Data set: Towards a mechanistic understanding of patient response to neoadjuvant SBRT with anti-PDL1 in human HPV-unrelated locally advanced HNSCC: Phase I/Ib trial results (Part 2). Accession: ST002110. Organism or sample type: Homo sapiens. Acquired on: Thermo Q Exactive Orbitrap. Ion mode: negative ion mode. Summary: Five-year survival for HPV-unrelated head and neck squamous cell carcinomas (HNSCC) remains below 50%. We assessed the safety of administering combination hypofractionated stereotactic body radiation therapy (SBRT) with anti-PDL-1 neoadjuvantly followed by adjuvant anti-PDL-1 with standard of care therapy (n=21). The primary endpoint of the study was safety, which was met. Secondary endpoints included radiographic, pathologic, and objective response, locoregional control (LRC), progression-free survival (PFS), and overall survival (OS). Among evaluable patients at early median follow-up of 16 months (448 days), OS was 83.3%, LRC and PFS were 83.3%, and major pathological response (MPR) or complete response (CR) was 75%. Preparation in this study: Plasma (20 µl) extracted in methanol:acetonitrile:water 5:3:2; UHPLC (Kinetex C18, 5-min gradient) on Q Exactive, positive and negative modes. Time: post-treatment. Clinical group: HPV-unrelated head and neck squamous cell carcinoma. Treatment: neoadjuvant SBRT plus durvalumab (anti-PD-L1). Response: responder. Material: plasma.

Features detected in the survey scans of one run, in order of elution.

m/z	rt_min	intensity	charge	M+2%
162.055	4.67	5.3e3	-	-
110.969	4.67	5.0e3	-	-
246.939	4.67	4.6e3	-	-
195.051	4.67	4.3e3	-	-
172.141	4.68	5.8e3	-	-
167.070	4.69	5.8e3	-	-
201.077	4.72	5.8e3	-	-
156.997	4.72	5.1e3	-	-
102.026	4.72	4.7e3	-	-
184.915	4.72	4.2e3	-	-
180.972	4.72	4.0e3	-	-
124.954	4.73	5.6e3	-	-
138.055	4.73	5.3e3	-	-
196.072	4.73	4.8e3	-	-
232.921	4.73	4.6e3	-	-
172.105	4.73	4.1e3	-	-
190.887	4.73	3.7e3	-	-
153.091	4.73	5.7e3	-	-
83.049	4.73	5.5e3	-	-
306.960	4.73	5.2e3	-	-
193.023	4.73	5.1e3	-	-
219.175	4.73	5.1e3	-	-
92.013	4.73	4.4e3	-	-
254.961	4.73	4.4e3	-	-
145.024	4.73	4.4e3	-	-
144.065	4.73	4.3e3	-	-
221.957	4.74	6.2e3	-	-
144.044	4.74	5.5e3	-	-
130.094	4.74	5.2e3	-	-
202.902	4.74	4.6e3	-	-
194.988	4.74	3.6e3	-	-
160.938	4.75	4.1e3	-	-
131.035	4.76	1.5e4	-	-
131.045	4.77	9.9e3	-	-
102.063	4.77	5.0e3	-	-
158.046	4.77	4.7e3	-	-
133.059	4.77	4.3e3	-	-
143.035	4.78	6.6e3	-	-
111.038	4.78	5.1e3	-	-
269.212	4.78	5.0e3	-	-
292.945	4.78	4.8e3	-	-
124.003	4.78	4.1e3	-	-
212.849	4.79	4.8e3	-	-
184.072	4.79	4.2e3	-	-
118.925	4.80	3.6e4	-	-
145.014	4.80	6.9e3	-	-
96.031	4.80	5.0e3	-	-
93.019	4.80	4.5e3	-	-
175.071	4.81	5.7e3	-	-
139.075	4.81	4.8e3	-	-
164.082	4.81	4.2e3	-	-
118.925	4.83	3.4e4	-	-
100.014	4.83	4.9e3	-	-
141.019	4.83	4.0e3	-	-
83.995	4.83	4.8e3	-	-
246.939	4.84	4.1e3	-	-
168.077	4.87	4.8e3	-	-
131.035	4.88	1.9e4	-	-
133.014	4.88	5.4e3	-	-
142.995	4.88	5.2e3	-	-
196.072	4.88	5.2e3	-	-
150.055	4.88	4.9e3	-	-
129.037	4.88	4.3e3	-	-
155.035	4.88	3.8e3	-	-
122.966	4.89	4.3e3	-	-
153.041	4.90	5.5e3	-	-
128.009	4.90	5.5e3	-	-
257.925	4.90	4.3e3	-	-
102.063	4.91	4.7e3	-	-
118.950	4.92	4.8e3	-	-
154.927	4.92	3.7e3	-	-
242.872	4.93	4.7e3	-	-
131.035	4.95	1.5e4	-	-
129.988	4.95	5.5e3	-	-
184.072	4.95	4.8e3	-	-
110.969	4.95	4.4e3	-	-
181.072	4.96	4.2e3	-	-
124.002	4.96	4.1e3	-	-
83.995	4.97	4.9e3	-	-
253.217	4.97	4.2e3	-	-
